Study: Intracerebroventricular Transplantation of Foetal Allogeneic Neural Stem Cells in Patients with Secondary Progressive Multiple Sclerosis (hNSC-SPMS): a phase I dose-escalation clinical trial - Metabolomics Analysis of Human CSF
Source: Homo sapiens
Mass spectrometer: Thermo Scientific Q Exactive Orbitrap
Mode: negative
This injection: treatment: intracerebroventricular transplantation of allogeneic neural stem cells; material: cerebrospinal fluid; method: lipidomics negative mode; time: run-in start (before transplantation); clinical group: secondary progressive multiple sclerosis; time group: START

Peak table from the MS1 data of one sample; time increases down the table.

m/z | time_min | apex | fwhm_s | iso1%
731.0122 | 0.36 | 7.0e4 | 5 | -
676.9789 | 0.36 | 5.8e4 | 5 | -
656.9145 | 0.38 | 1.2e5 | 5 | -
762.9620 | 0.38 | 1.2e5 | 4 | -
738.9182 | 0.38 | 1.1e5 | 4 | -
642.9817 | 0.38 | 1.1e5 | 6 | -
754.9763 | 0.38 | 1.1e5 | 4 | -
508.9645 | 0.38 | 1.0e5 | 6 | -
478.9750 | 0.38 | 9.9e4 | 6 | -
442.9929 | 0.38 | 9.8e4 | 6 | -
820.9212 | 0.38 | 9.5e4 | 4 | -
985.0089 | 0.38 | 8.6e4 | 5 | -
812.9368 | 0.38 | 8.2e4 | 5 | -
402.8914 | 0.38 | 8.0e4 | 6 | -
630.9598 | 0.38 | 7.3e4 | 4 | -
198.8918 | 0.38 | 7.1e4 | 6 | -
618.9367 | 0.38 | 7.0e4 | 6 | -
372.9275 | 0.38 | 6.8e4 | 5 | -
674.9424 | 0.38 | 6.6e4 | 5 | -
700.9406 | 0.38 | 6.5e4 | 5 | -
208.1087 | 0.38 | 5.8e4 | 47 | -
860.9969 | 0.38 | 5.7e4 | 5 | -
782.9435 | 0.38 | 4.9e4 | 4 | -
454.9306 | 0.38 | 4.6e4 | 5 | -
598.9553 | 0.40 | 1.0e5 | 5 | -
204.9701 | 0.40 | 9.2e4 | 4 | -
262.9294 | 0.40 | 9.0e4 | 6 | -
413.0038 | 0.40 | 7.9e4 | 8 | -
844.9649 | 0.40 | 7.9e4 | 3 | -
314.9689 | 0.40 | 7.4e4 | 6 | -
724.9849 | 0.40 | 7.1e4 | 4 | -
495.0078 | 0.40 | 7.0e4 | 6 | -
227.1011 | 0.40 | 6.9e4 | 8 | -
434.9485 | 0.40 | 6.8e4 | 3 | -
145.0972 | 0.40 | 5.6e4 | 13 | -
344.9585 | 0.40 | 5.5e4 | 5 | -
301.0058 | 0.40 | 3.9e4 | 6 | -
331.0003 | 0.41 | 9.5e4 | 8 | -
173.1036 | 0.41 | 6.1e4 | 11 | -
141.1908 | 0.41 | 6.1e4 | 4 | -
248.1405 | 0.41 | 5.6e4 | 96 | -
255.1075 | 0.41 | 5.3e4 | 7 | -
232.9653 | 0.41 | 4.1e4 | 4 | -
146.0237 | 0.41 | 3.1e4 | 4 | -
189.0775 | 0.41 | 2.6e4 | 47 | -
224.0316 | 0.42 | 8.4e4 | 4 | -
167.0817 | 0.42 | 6.4e4 | 62 | -
234.1247 | 0.42 | 5.0e4 | 55 | -
194.0929 | 0.42 | 4.4e4 | 43 | -
193.1089 | 0.42 | 2.6e4 | 42 | -
190.0978 | 0.42 | 7.8e4 | 62 | -
236.1401 | 0.42 | 6.4e4 | 64 | -
220.1089 | 0.42 | 4.4e4 | 47 | -
191.0820 | 0.42 | 4.3e4 | 62 | -
151.0503 | 0.42 | 3.8e4 | 66 | -
422.9908 | 0.42 | 3.7e4 | 7 | -
192.0772 | 0.42 | 3.4e4 | 41 | -
260.1407 | 0.42 | 2.8e4 | 59 | -
263.1515 | 0.42 | 2.8e4 | 44 | -
219.1248 | 0.42 | 2.6e4 | 44 | -
447.0350 | 0.43 | 1.2e5 | 15 | 27
164.0820 | 0.43 | 9.7e4 | 48 | -
163.0867 | 0.43 | 8.2e4 | 68 | -
254.0006 | 0.43 | 8.0e4 | 5 | -
207.1134 | 0.43 | 6.1e4 | 96 | -
255.9977 | 0.43 | 5.6e4 | 5 | -
188.0823 | 0.43 | 5.4e4 | 54 | -
242.1761 | 0.43 | 4.9e4 | 6 | -
206.0929 | 0.43 | 4.9e4 | 48 | -
192.1137 | 0.43 | 4.7e4 | 65 | -
153.0659 | 0.43 | 4.4e4 | 56 | -
174.0664 | 0.43 | 3.4e4 | 48 | -
249.1357 | 0.43 | 3.1e4 | 38 | -
171.0668 | 0.43 | 3.0e4 | 41 | -
235.1200 | 0.43 | 2.9e4 | 47 | -
219.1135 | 0.43 | 2.6e4 | 60 | -
258.9841 | 0.43 | 2.6e4 | 6 | -
238.1559 | 0.43 | 2.5e4 | 47 | -
222.1244 | 0.44 | 6.3e4 | 101 | -
220.0206 | 0.44 | 5.6e4 | 6 | -
204.1138 | 0.44 | 5.3e4 | 56 | -
381.0095 | 0.44 | 4.5e4 | 16 | -
148.0506 | 0.44 | 3.5e4 | 49 | -
232.1090 | 0.44 | 3.3e4 | 48 | -
275.1516 | 0.44 | 3.3e4 | 48 | -
205.0977 | 0.44 | 3.2e4 | 48 | -
146.0713 | 0.44 | 3.1e4 | 46 | -
226.0066 | 0.44 | 2.8e4 | 11 | -
147.0553 | 0.44 | 2.7e4 | 58 | -
243.1250 | 0.44 | 2.7e4 | 38 | -
267.1716 | 0.44 | 2.4e4 | 58 | -
287.1516 | 0.44 | 2.2e4 | 38 | -
214.0982 | 0.44 | 2.1e4 | 41 | -
278.1512 | 0.44 | 2.1e4 | 44 | -
252.1354 | 0.44 | 2.1e4 | 40 | -
217.1091 | 0.45 | 5.3e4 | 43 | -
202.0980 | 0.45 | 5.2e4 | 45 | -
179.0818 | 0.45 | 4.7e4 | 54 | -
166.0977 | 0.45 | 4.1e4 | 61 | -
197.0927 | 0.45 | 3.8e4 | 58 | -
246.1248 | 0.45 | 3.0e4 | 53 | -
159.0668 | 0.45 | 2.5e4 | 38 | -
192.9579 | 0.45 | 2.1e4 | 7 | -
226.1195 | 0.45 | 1.7e4 | 39 | -
183.1131 | 0.45 | 8.5e4 | 115 | -
529.0379 | 0.45 | 4.6e4 | 10 | -
165.0660 | 0.45 | 4.3e4 | 66 | -
229.1093 | 0.45 | 3.9e4 | 45 | -
215.0933 | 0.45 | 3.1e4 | 44 | -
240.1353 | 0.45 | 1.6e4 | 39 | -
299.0064 | 0.46 | 7.2e4 | 28 | -
285.0263 | 0.46 | 3.1e4 | 24 | -
259.1203 | 0.46 | 1.8e4 | 37 | -
251.1512 | 0.46 | 1.6e4 | 49 | -
138.0661 | 0.46 | 1.4e4 | 47 | -
286.1666 | 0.46 | 1.1e4 | 3 | -
289.1671 | 0.47 | 2.6e4 | 49 | -
178.9775 | 0.47 | 2.1e4 | 4 | -
367.0283 | 0.47 | 2.0e4 | 10 | -
328.9428 | 0.47 | 1.5e4 | 12 | -
270.0788 | 0.47 | 1.5e4 | 3 | -
176.9801 | 0.48 | 3.3e4 | 9 | -
145.0761 | 0.48 | 1.2e4 | 4 | -
276.1718 | 0.48 | 1.1e4 | 3 | -
293.1624 | 0.49 | 1.1e4 | 3 | -
237.1242 | 0.50 | 2.7e4 | 52 | -
179.0929 | 0.50 | 2.3e4 | 44 | -
144.0556 | 0.50 | 2.0e4 | 57 | -
279.1466 | 0.51 | 1.2e4 | 2 | -
256.1203 | 0.51 | 1.1e4 | 30 | -
192.1023 | 0.51 | 1.1e4 | 37 | -
307.9317 | 0.51 | 1.4e4 | 3 | -
230.1043 | 0.51 | 1.2e4 | 37 | -
258.1248 | 0.51 | 1.1e4 | 36 | -
225.0616 | 0.52 | 8.2e4 | 9 | -
176.0822 | 0.52 | 7.3e4 | 65 | -
150.9878 | 0.52 | 5.9e4 | 7 | -
209.0666 | 0.52 | 3.8e4 | 11 | -
158.0714 | 0.52 | 1.5e4 | 43 | -
308.9305 | 0.52 | 1.4e4 | 5 | -
131.0814 | 0.52 | 1.3e4 | 13 | -
286.9342 | 0.52 | 1.2e4 | 20 | -
262.1199 | 0.52 | 1.2e4 | 30 | -
299.1514 | 0.52 | 1.2e4 | 3 | -
263.1403 | 0.52 | 1.0e4 | 5 | -
214.1445 | 0.52 | 1.0e4 | 10 | -
178.9719 | 0.53 | 1.1e4 | 12 | -
310.9313 | 0.53 | 2.2e4 | 4 | -
247.0313 | 0.53 | 2.1e4 | 5 | -
433.0193 | 0.53 | 1.9e4 | 15 | -
226.0288 | 0.53 | 1.5e4 | 12 | -
185.0824 | 0.53 | 1.5e4 | 43 | -
320.9274 | 0.53 | 1.3e4 | 3 | -
227.0218 | 0.53 | 1.2e4 | 14 | -
265.1672 | 0.53 | 1.2e4 | 35 | -
288.1468 | 0.53 | 1.0e4 | 8 | -
277.0158 | 0.53 | 9.5e3 | 2 | -
305.0309 | 0.54 | 4.9e4 | 7 | -
242.0378 | 0.54 | 2.5e4 | 8 | -
324.9254 | 0.54 | 1.5e4 | 4 | -
178.0614 | 0.54 | 1.5e4 | 41 | -
296.1617 | 0.54 | 1.4e4 | 7 | -
217.0980 | 0.54 | 1.2e4 | 37 | -
168.9984 | 0.54 | 9.6e3 | 4 | -
269.0131 | 0.55 | 2.7e4 | 53 | -
243.0357 | 0.55 | 2.3e4 | 8 | -
351.0162 | 0.55 | 2.1e4 | 11 | -
152.9671 | 0.55 | 2.1e4 | 10 | -
326.9263 | 0.55 | 2.0e4 | 6 | -
290.1514 | 0.55 | 9.9e3 | 9 | -
187.0975 | 0.55 | 9.8e3 | 6 | -
181.0350 | 0.56 | 4.0e4 | 13 | -
268.1669 | 0.56 | 1.5e4 | 34 | -
173.0923 | 0.56 | 9.4e3 | 4 | -
249.1245 | 0.56 | 1.4e4 | 37 | -
198.0773 | 0.56 | 9.6e3 | 3 | -
143.9904 | 0.57 | 1.9e4 | 19 | -
166.0613 | 0.57 | 1.5e4 | 44 | -
310.1775 | 0.57 | 1.4e4 | 37 | -
160.0970 | 0.57 | 1.1e4 | 34 | -
219.0884 | 0.57 | 1.1e4 | 2 | -
284.9910 | 0.58 | 9.6e3 | 6 | -
191.1012 | 0.58 | 9.3e3 | 7 | -
255.1716 | 0.59 | 1.4e4 | 36 | -
305.1622 | 0.59 | 1.3e4 | 33 | -
282.9952 | 0.59 | 1.2e4 | 12 | -
236.1041 | 0.59 | 2.1e4 | 41 | -
204.9399 | 0.59 | 1.7e4 | 39 | -
276.1718 | 0.59 | 1.2e4 | 10 | -
243.1350 | 0.59 | 8.5e3 | 4 | -
324.1931 | 0.60 | 9.2e3 | 5 | -
156.0768 | 0.61 | 9.2e3 | 3 | -
128.0341 | 0.61 | 8.8e3 | 5 | -
186.0774 | 0.61 | 8.8e3 | 3 | -
143.1067 | 0.62 | 2.3e4 | 54 | -
130.0861 | 0.62 | 9.1e3 | 2 | -
552.9980 | 0.63 | 9.5e3 | 2 | -
183.1020 | 0.63 | 8.9e3 | 4 | -
198.9412 | 0.64 | 9.3e3 | 13 | -
291.1467 | 0.64 | 9.1e3 | 26 | -
